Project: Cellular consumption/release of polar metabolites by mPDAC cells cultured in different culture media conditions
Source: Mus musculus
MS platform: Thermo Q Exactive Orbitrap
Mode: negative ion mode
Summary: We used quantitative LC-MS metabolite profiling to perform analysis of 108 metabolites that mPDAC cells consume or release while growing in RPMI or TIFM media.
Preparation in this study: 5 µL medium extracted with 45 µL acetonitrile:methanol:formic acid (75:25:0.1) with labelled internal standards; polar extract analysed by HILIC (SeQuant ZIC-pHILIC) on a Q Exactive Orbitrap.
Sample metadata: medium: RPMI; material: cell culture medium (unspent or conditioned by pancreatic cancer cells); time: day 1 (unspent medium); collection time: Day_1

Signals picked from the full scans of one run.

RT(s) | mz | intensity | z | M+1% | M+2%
666 | 411.093 | 6.1e4 | - | - | -
666 | 269.121 | 2.6e4 | - | - | -
666 | 349.995 | 2.6e4 | - | - | -
666 | 232.030 | 2.3e4 | - | - | -
666 | 74.008 | 2.3e4 | - | - | -
666 | 191.058 | 2.0e4 | - | - | -
666 | 179.036 | 1.8e4 | - | - | -
667 | 334.101 | 1.3e5 | - | - | -
667 | 78.959 | 8.6e4 | - | - | -
667 | 352.112 | 8.2e4 | - | - | -
667 | 152.036 | 7.9e4 | - | - | -
667 | 307.118 | 5.2e4 | - | - | -
667 | 304.119 | 5.0e4 | - | - | -
667 | 335.052 | 2.3e4 | - | - | -
667 | 88.989 | 2.0e4 | - | - | -
667 | 133.993 | 1.9e4 | - | - | -
668 | 236.046 | 1.0e5 | - | - | -
668 | 176.945 | 7.0e4 | - | - | -
668 | 158.945 | 5.0e4 | - | - | -
668 | 137.941 | 4.4e4 | - | - | -
668 | 209.069 | 3.3e4 | - | - | -
668 | 311.171 | 2.9e4 | - | - | -
668 | 176.953 | 2.7e4 | - | - | -
668 | 325.187 | 2.1e4 | - | - | -
669 | 392.860 | 1.9e5 | - | - | -
669 | 255.915 | 1.0e5 | - | - | -
669 | 256.912 | 7.2e4 | - | - | -
669 | 315.882 | 7.2e4 | - | - | -
669 | 274.874 | 6.7e4 | - | - | -
669 | 256.919 | 5.2e4 | - | - | -
669 | 296.871 | 5.2e4 | - | - | -
669 | 156.937 | 2.5e4 | - | - | -
669 | 498.848 | 1.9e4 | - | - | -
671 | 236.904 | 1.5e5 | - | - | -
671 | 432.079 | 3.3e4 | - | - | -
671 | 334.024 | 3.3e4 | - | - | -
671 | 356.864 | 2.9e4 | - | - | -
671 | 154.088 | 2.2e4 | - | - | -
672 | 474.816 | 6.0e4 | - | - | -
672 | 279.024 | 3.9e4 | - | - | -
